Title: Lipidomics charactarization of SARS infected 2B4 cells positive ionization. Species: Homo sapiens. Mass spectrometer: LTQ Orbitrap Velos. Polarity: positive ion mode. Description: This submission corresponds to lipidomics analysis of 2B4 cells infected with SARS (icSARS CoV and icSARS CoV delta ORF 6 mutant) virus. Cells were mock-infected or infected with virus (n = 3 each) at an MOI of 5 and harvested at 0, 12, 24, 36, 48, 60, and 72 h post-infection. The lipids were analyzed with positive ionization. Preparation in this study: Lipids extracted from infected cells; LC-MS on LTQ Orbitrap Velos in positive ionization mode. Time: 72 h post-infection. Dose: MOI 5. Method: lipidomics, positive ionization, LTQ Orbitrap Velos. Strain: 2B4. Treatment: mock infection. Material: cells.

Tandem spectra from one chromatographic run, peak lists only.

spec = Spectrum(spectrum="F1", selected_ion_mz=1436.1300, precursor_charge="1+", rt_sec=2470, mz=[1377.1865, 901.7651, 746.6686, 744.7186, 732.6677, 720.6129, 719.6200, 718.6198, 717.5913, 716.6729, 693.6472, 692.5905, 690.6836], y=[81, 89, 49, 210, 140, 139, 193, 999, 104, 103, 34, 179, 42])

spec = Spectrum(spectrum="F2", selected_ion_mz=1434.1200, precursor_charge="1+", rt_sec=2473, mz=[1375.1772, 901.7665, 899.7683, 744.5826, 742.6309, 732.6238, 730.6079, 718.6305, 717.6943, 716.5940, 692.5962], y=[60, 45, 80, 39, 113, 121, 109, 999, 126, 603, 142])

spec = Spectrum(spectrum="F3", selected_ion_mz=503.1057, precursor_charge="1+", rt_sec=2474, mz=[415.0361, 359.0283, 344.9764, 341.0175, 326.9651, 299.0616, 281.0510, 239.0950, 221.0844, 167.0553, 149.0448, 91.0575], y=[230, 217, 638, 109, 74, 921, 555, 125, 205, 337, 999, 71])

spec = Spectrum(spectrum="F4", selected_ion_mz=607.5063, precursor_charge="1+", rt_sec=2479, mz=[589.5228, 551.3615, 495.2657, 279.2170], y=[63, 999, 106, 526])

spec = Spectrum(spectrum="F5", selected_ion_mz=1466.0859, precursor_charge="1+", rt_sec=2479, mz=[1407.2732, 930.8708, 774.7218, 773.6593, 772.6364, 762.6302, 761.6570, 760.6628, 748.6053, 747.6733, 746.6270, 734.5901, 733.5790, 732.6407, 720.6247, 719.6150, 718.6482, 707.7438, 706.6759, 694.6394, 693.5890, 692.5884], y=[203, 83, 220, 316, 209, 147, 168, 134, 477, 838, 501, 218, 178, 248, 812, 999, 599, 107, 83, 313, 537, 270])

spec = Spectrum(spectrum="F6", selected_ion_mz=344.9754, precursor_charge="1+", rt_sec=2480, mz=[329.0060, 328.2335, 327.2390, 317.3512, 315.3036, 313.8554, 313.1834, 301.3636, 299.2501, 298.3159, 289.1872, 275.2999, 273.2456, 261.2606, 260.1742, 255.2013, 247.2796, 245.1375, 233.1522, 207.1124, 205.1768, 145.0872], y=[35, 117, 590, 67, 58, 34, 999, 62, 140, 58, 169, 175, 34, 132, 40, 46, 91, 55, 274, 60, 47, 38])

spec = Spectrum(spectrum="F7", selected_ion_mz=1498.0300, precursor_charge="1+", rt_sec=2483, mz=[965.9065, 949.7948, 915.9508, 851.5410, 820.7917, 806.8575, 795.6992, 794.7145, 793.6150, 792.6848, 782.8625, 780.7672, 766.6976, 746.8176, 732.6157, 720.7773, 719.7743, 717.7861, 716.6580, 706.6368, 692.6791], y=[86, 100, 64, 41, 64, 126, 51, 52, 56, 545, 118, 221, 999, 41, 721, 32, 63, 33, 159, 230, 110])

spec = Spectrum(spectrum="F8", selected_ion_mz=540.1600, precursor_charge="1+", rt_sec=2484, mz=[522.5229, 419.0334, 363.0234, 361.0237, 348.9723, 347.9730, 346.9734, 303.0562, 302.0597, 301.0584, 300.0622, 299.0612, 285.0450, 284.0484, 283.0481, 282.0509, 281.0498, 169.0513, 167.0556, 151.0414, 150.0432, 149.0448], y=[174, 253, 132, 115, 232, 121, 255, 420, 345, 999, 270, 218, 217, 179, 536, 144, 153, 153, 183, 330, 103, 538])

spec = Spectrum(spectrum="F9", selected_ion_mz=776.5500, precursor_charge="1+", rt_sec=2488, mz=[758.6011, 757.6295, 635.5904, 591.6141, 392.3006, 391.2921, 390.2924, 387.2974, 386.3019, 385.2798, 184.0369], y=[283, 31, 92, 55, 564, 999, 699, 247, 341, 183, 32])

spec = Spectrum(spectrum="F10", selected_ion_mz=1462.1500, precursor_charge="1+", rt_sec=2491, mz=[1403.2222, 927.7938, 901.8549, 770.6327, 769.7893, 760.7502, 758.6541, 746.6777, 745.6676, 744.6418, 743.7642, 742.7346, 732.6813, 730.7899, 720.6007, 719.6615, 718.6360, 717.7088, 716.6016, 704.6854, 693.6954, 692.6302], y=[144, 72, 80, 39, 66, 37, 184, 285, 71, 999, 109, 88, 141, 34, 55, 155, 949, 66, 243, 38, 80, 33])

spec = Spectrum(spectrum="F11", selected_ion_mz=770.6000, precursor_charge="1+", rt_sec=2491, mz=[728.1497, 727.5062, 647.5537, 629.5485, 505.2601, 386.2515, 186.0451, 185.0383, 184.0517], y=[34, 999, 103, 232, 36, 50, 55, 168, 709])

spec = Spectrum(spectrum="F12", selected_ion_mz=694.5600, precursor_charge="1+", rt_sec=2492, mz=[186.0775, 185.0768, 184.0731], y=[117, 278, 999])

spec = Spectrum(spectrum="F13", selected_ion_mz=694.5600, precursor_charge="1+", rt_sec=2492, mz=[638.5097, 186.0315, 185.0395, 184.0244], y=[38, 147, 333, 999])

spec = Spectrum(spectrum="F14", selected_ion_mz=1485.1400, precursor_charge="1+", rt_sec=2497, mz=[1426.2000, 950.7897, 902.7448, 806.6492, 793.6167, 792.6766, 781.6881, 780.6733, 769.6365, 768.7079, 767.5905, 766.6090, 743.6763, 742.5857, 733.7321, 732.7194, 719.6025, 718.5862, 717.6874, 716.5839, 693.6779, 692.5784], y=[158, 84, 69, 70, 396, 254, 164, 160, 497, 545, 793, 612, 90, 102, 110, 104, 920, 999, 283, 259, 336, 406])

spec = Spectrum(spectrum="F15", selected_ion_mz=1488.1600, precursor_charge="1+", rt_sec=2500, mz=[1429.1224, 952.8085, 795.6915, 784.6234, 783.7374, 782.8094, 772.7296, 770.6461, 769.6330, 768.6322, 746.7021, 745.6850, 744.7303, 742.6995, 733.6915, 732.6522, 720.6212, 719.6542, 718.6487, 716.5822, 693.6655, 692.6804], y=[184, 107, 88, 132, 150, 88, 242, 587, 999, 570, 320, 99, 343, 217, 112, 82, 456, 907, 569, 222, 71, 67])

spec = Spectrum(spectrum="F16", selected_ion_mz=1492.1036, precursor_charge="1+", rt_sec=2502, mz=[1433.2710, 902.7533, 787.8134, 786.7517, 774.6959, 773.6163, 772.7465, 760.6691, 759.7035, 758.6110, 748.6785, 747.6402, 746.6929, 745.6820, 744.6835, 734.7032, 733.6656, 732.6595, 721.5737, 720.6198, 719.6321, 718.6707], y=[305, 60, 133, 147, 602, 834, 458, 296, 119, 294, 140, 158, 719, 257, 149, 285, 225, 312, 63, 847, 999, 696])

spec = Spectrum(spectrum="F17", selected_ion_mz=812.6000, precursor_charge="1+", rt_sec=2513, mz=[753.5287, 627.5757, 186.0214, 185.0125, 184.0167], y=[37, 400, 59, 202, 999])

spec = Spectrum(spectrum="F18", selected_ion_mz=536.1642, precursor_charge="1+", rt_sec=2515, mz=[480.2738, 479.2705, 423.2084, 415.0362, 359.0283, 344.9763, 341.0177, 326.9656, 299.0615, 281.0510, 239.0950, 225.0429, 223.0634, 221.0843, 167.0553, 149.0448], y=[154, 424, 59, 285, 150, 275, 77, 31, 999, 585, 59, 41, 86, 104, 160, 454])

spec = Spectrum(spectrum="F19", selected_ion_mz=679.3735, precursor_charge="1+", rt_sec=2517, mz=[662.2952, 623.4869, 567.4623, 323.3509, 322.0377, 305.3104, 184.0661], y=[865, 332, 40, 999, 340, 154, 109])

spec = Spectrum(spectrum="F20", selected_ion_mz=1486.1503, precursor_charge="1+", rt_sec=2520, mz=[1428.2290, 952.7345, 951.8116, 902.7406, 901.7670, 795.7242, 794.6531, 783.6734, 782.7448, 769.6349, 768.6327, 745.6373, 744.6699, 733.6565, 732.6948, 719.6284, 718.6211, 692.7061], y=[124, 74, 66, 49, 60, 60, 53, 130, 106, 999, 864, 40, 37, 130, 109, 763, 816, 47])

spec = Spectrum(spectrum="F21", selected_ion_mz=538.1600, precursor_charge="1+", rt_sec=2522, mz=[481.2773, 417.0343, 416.0343, 361.0259, 360.0265, 359.0280, 346.9733, 345.9768, 344.9760, 343.0149, 301.0586, 300.0616, 299.0613, 283.0480, 282.0511, 281.0505, 223.0657, 221.0844, 167.0551, 151.0419, 150.0437, 149.0448], y=[158, 599, 81, 188, 60, 74, 345, 108, 147, 73, 999, 434, 923, 496, 231, 440, 113, 110, 245, 158, 106, 681])

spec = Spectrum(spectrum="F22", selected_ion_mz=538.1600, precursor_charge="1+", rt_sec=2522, mz=[521.1506, 520.1764, 505.1170, 504.1818, 283.0192, 282.0369, 281.0340], y=[999, 170, 396, 38, 116, 55, 100])

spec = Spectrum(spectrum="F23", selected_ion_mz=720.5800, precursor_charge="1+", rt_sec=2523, mz=[186.0572, 185.0488, 184.0559], y=[115, 276, 999])

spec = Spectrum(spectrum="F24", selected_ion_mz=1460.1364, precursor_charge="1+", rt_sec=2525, mz=[1401.2103, 951.7529, 925.6533, 901.6952, 782.6833, 769.6477, 768.6064, 756.6746, 744.6620, 742.6172, 732.7141, 718.5901, 716.7006, 706.7064, 692.5864], y=[50, 36, 76, 44, 67, 34, 380, 113, 56, 639, 102, 999, 36, 57, 329])

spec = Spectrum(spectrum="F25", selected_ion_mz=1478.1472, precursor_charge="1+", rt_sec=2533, mz=[1419.1951, 943.6895, 901.8135, 774.6797, 760.6608, 760.0157, 744.7238, 734.7201, 732.6807, 718.6559], y=[63, 90, 35, 132, 639, 30, 62, 44, 114, 999])

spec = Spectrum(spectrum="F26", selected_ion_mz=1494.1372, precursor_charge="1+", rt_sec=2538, mz=[1435.1615, 943.7177, 917.7950, 774.6443, 761.5836, 760.6317, 748.6461, 734.6266, 733.6121], y=[58, 51, 49, 142, 48, 999, 145, 878, 33])

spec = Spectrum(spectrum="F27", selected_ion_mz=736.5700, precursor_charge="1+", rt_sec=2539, mz=[186.0776, 185.0769, 184.0732], y=[116, 259, 999])

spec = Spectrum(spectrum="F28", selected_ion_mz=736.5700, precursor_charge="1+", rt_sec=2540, mz=[378.2851, 359.2589, 186.0218, 185.0349, 184.0391], y=[105, 30, 114, 294, 999])

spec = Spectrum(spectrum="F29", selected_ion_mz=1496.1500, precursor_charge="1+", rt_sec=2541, mz=[1437.1079, 945.6005, 944.8735, 919.6918, 918.7301, 776.6898, 775.7001, 774.7618, 762.6229, 761.6321, 760.6305, 750.7726, 749.6295, 748.7489, 736.5963, 735.6042, 734.6054], y=[152, 43, 47, 63, 84, 93, 146, 56, 685, 999, 620, 81, 139, 84, 591, 969, 566])

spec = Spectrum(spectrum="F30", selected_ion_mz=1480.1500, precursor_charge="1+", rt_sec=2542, mz=[1421.2267, 945.8589, 944.8104, 943.7272, 903.7228, 776.6713, 775.7067, 774.7620, 762.6530, 761.6157, 760.5918, 746.6720, 745.6227, 744.7024, 736.7108, 735.6265, 734.6116, 733.6827, 732.5424, 720.6189, 719.6007, 718.5857], y=[127, 61, 120, 75, 36, 97, 149, 74, 395, 593, 504, 147, 135, 94, 63, 95, 199, 121, 45, 584, 999, 528])

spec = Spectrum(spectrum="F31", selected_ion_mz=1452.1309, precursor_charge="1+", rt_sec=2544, mz=[1393.1383, 943.7657, 917.7369, 901.7552, 774.6854, 761.6189, 760.6179, 748.6059, 735.5927, 734.6036, 732.6173, 718.6302, 717.8580, 706.6456, 692.6025], y=[61, 33, 76, 30, 46, 34, 280, 120, 33, 669, 112, 999, 34, 49, 402])

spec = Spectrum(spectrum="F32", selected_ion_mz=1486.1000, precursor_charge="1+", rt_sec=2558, mz=[927.7587, 809.0796, 794.7062, 783.3835, 770.6249, 768.7570, 744.6494, 742.3276, 719.8450, 718.6379, 692.6873], y=[242, 51, 71, 118, 101, 999, 504, 118, 201, 446, 274])

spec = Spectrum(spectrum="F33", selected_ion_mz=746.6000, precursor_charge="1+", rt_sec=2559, mz=[703.5077, 605.5212, 186.0186, 185.0049, 184.0173], y=[356, 73, 73, 213, 999])

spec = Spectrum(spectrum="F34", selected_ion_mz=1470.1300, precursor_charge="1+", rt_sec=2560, mz=[1411.0668, 919.7341, 918.7021, 750.6309, 749.6071, 748.6157, 736.6184, 735.6065, 734.5879], y=[60, 43, 54, 96, 151, 69, 599, 999, 504])

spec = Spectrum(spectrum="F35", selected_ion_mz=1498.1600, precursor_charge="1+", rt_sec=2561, mz=[186.0775, 185.0769, 184.0730], y=[100, 203, 999])

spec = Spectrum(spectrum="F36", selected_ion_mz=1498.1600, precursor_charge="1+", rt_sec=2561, mz=[1439.0876, 946.7391, 945.7386, 920.7290, 919.7574, 778.7285, 777.6880, 776.6732, 775.6636, 764.6481, 763.6888, 762.6630, 761.6621, 760.6582, 751.6787, 750.6959, 749.6151, 738.6727, 737.6389, 736.6428, 735.6505, 734.6390], y=[135, 71, 43, 55, 60, 41, 114, 131, 86, 248, 735, 999, 706, 222, 114, 116, 93, 214, 653, 858, 615, 235])

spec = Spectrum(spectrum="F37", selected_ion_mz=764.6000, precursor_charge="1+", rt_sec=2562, mz=[187.0809, 186.0776, 185.0769, 184.0732, 124.9998], y=[99, 445, 410, 999, 30])

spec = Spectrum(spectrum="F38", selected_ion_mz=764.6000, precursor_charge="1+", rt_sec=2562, mz=[705.4800, 187.0141, 186.0231, 185.0198, 184.0396], y=[41, 120, 473, 511, 999])

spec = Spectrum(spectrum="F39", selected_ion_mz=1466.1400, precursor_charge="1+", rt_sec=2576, mz=[1407.1519, 944.8015, 943.8149, 918.7761, 917.7971, 889.7809, 775.6366, 774.6681, 762.6927, 761.6160, 760.6419, 748.6700, 735.6490, 734.6046, 732.6646, 731.8540, 720.7072, 719.8322, 706.6095, 705.6526, 704.5995], y=[81, 59, 114, 65, 56, 47, 58, 165, 191, 342, 999, 35, 65, 205, 217, 39, 98, 36, 883, 273, 144])

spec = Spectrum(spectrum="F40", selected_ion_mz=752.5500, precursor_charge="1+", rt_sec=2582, mz=[734.5938, 611.5901, 392.2886, 391.2919, 390.2926, 389.3057, 388.3157, 387.3020, 366.2740, 365.2796, 364.2862, 363.2965, 362.2931, 361.2752], y=[597, 205, 564, 999, 627, 324, 437, 222, 407, 866, 694, 166, 255, 152])

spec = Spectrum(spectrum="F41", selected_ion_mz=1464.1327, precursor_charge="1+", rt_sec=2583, mz=[1405.2292, 944.7736, 943.7205, 887.7468, 774.7333, 761.6143, 760.6497, 734.6191, 730.6947, 718.7290, 704.6160, 703.7517], y=[38, 77, 93, 54, 125, 78, 999, 68, 57, 80, 738, 50])

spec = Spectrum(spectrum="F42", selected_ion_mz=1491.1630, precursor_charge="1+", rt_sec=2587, mz=[1432.1881, 944.6992, 943.7042, 914.7496, 787.6511, 786.7078, 775.6522, 774.6532, 761.6338, 760.6328, 745.6929, 744.6906, 731.6370, 730.6235, 705.6327, 704.6354], y=[63, 47, 731, 30, 79, 63, 36, 99, 302, 999, 55, 37, 741, 269, 55, 56])

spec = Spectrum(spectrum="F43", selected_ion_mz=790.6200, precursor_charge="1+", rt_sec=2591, mz=[187.0812, 186.0776, 185.0769, 184.0732], y=[74, 324, 314, 999])

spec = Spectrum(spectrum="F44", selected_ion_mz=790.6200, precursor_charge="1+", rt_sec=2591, mz=[731.5603, 649.5853, 605.5903, 187.0290, 186.0357, 185.0396, 184.0199], y=[260, 260, 85, 79, 329, 408, 999])

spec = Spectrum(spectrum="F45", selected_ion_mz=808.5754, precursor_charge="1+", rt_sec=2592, mz=[749.5086, 625.5165, 603.5345, 185.0769, 184.0732, 146.9817], y=[44, 270, 135, 37, 999, 323])

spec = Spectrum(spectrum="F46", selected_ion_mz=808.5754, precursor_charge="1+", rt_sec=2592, mz=[750.2913, 749.5635, 625.5879, 184.0461], y=[37, 999, 199, 116])

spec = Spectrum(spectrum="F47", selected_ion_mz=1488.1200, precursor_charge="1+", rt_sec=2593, mz=[979.0917, 912.6256, 911.6647, 910.6774, 885.6244, 884.6827, 770.6537, 769.6154, 768.7122, 760.7518, 758.6588, 754.6810, 745.6705, 744.6198, 734.6061, 728.7171, 719.6293, 718.6737, 702.7457, 578.5178, 308.9415, 308.0972], y=[34, 58, 999, 618, 749, 620, 154, 32, 94, 46, 89, 55, 59, 336, 106, 98, 40, 152, 60, 32, 36, 214])

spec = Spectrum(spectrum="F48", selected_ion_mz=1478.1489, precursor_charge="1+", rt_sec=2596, mz=[1419.1355, 943.7156, 786.7006, 774.6873, 761.6050, 760.6196, 744.6548, 734.6371, 732.7468, 718.6307, 717.6879, 692.7007], y=[72, 104, 64, 138, 43, 711, 108, 69, 110, 999, 38, 67])

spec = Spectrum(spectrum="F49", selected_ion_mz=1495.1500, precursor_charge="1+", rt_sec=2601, mz=[1436.2047, 944.7317, 943.7772, 918.7329, 917.7179, 775.6296, 774.7318, 761.6023, 760.6100, 749.6445, 748.7004, 735.5983, 734.5876], y=[85, 72, 69, 39, 46, 127, 149, 994, 999, 122, 126, 903, 864])

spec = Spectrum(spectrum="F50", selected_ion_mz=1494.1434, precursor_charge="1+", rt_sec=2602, mz=[1435.1576, 943.7053, 917.7979, 774.7113, 761.7073, 760.6311, 748.6344, 734.5891], y=[64, 53, 48, 140, 32, 999, 126, 969])

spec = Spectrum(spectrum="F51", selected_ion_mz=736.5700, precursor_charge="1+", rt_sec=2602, mz=[186.0776, 185.0769, 184.0732], y=[113, 247, 999])

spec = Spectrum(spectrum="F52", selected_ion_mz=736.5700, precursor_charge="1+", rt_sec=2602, mz=[186.0331, 185.0435, 184.0471], y=[131, 299, 999])

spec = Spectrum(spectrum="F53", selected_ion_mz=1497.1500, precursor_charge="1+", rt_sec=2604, mz=[1438.1670, 946.7106, 945.7380, 944.7468, 919.7537, 918.8347, 777.5819, 776.6555, 775.6516, 774.6191, 763.6166, 762.6378, 761.6327, 760.6007, 751.7643, 750.7435, 749.7324, 748.7491, 737.6105, 736.6158, 735.6176, 734.6102], y=[125, 45, 65, 47, 40, 39, 82, 161, 105, 34, 530, 899, 999, 400, 56, 114, 110, 52, 355, 911, 922, 356])

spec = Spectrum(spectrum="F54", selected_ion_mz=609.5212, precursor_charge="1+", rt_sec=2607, mz=[591.5671, 573.5524, 553.3859, 535.4400, 517.5408, 355.0849, 313.3407, 311.2345, 305.2578, 293.2143, 287.3201, 285.1548, 279.2580, 277.2325, 269.1901, 261.2238, 213.1613, 201.1145, 199.1723], y=[266, 32, 98, 42, 64, 201, 35, 77, 155, 41, 37, 48, 999, 49, 62, 47, 35, 36, 47])

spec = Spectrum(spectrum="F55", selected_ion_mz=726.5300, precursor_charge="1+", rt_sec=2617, mz=[708.5822, 586.1729, 585.5519, 390.2500, 366.2716, 365.2720, 364.2695, 363.2871, 362.2836, 361.2848, 337.2584], y=[180, 45, 999, 308, 225, 427, 287, 103, 131, 66, 71])

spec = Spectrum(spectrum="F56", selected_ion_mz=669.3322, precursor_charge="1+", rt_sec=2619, mz=[652.3226, 651.4324, 340.0054, 295.2813, 277.2759], y=[999, 74, 285, 983, 107])

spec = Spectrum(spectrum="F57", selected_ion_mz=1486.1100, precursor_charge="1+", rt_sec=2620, mz=[1427.2430, 794.7249, 786.9462, 783.8190, 782.6622, 780.7821, 769.6932, 768.5822, 759.7319, 756.6750, 748.6199, 744.6531, 742.5763, 726.5505, 720.6642, 718.6870, 716.7923, 706.7030, 693.7421, 528.5364], y=[58, 342, 43, 44, 149, 181, 183, 508, 71, 231, 227, 234, 250, 155, 93, 999, 43, 224, 64, 62])

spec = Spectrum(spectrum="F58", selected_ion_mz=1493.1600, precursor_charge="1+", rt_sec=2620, mz=[945.7206, 944.7184, 943.7325, 916.7400, 915.7889, 801.7405, 787.7462, 786.6925, 775.6844, 774.6602, 762.5896, 761.6127, 760.5663, 747.7735, 746.7306, 734.6619, 733.6320, 732.6199, 731.8459, 720.7267, 707.7052, 706.6458], y=[31, 89, 83, 46, 44, 58, 240, 237, 110, 141, 65, 881, 718, 101, 65, 30, 984, 999, 72, 36, 191, 171])

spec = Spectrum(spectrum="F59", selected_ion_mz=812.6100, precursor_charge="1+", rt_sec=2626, mz=[627.6038, 184.9933, 184.0254], y=[107, 144, 999])

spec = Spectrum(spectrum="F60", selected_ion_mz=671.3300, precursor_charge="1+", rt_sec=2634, mz=[654.2963, 652.9119, 342.0142, 341.0397, 340.0545, 297.3156, 296.2616, 295.2730, 277.3391], y=[999, 47, 158, 49, 89, 289, 270, 591, 42])
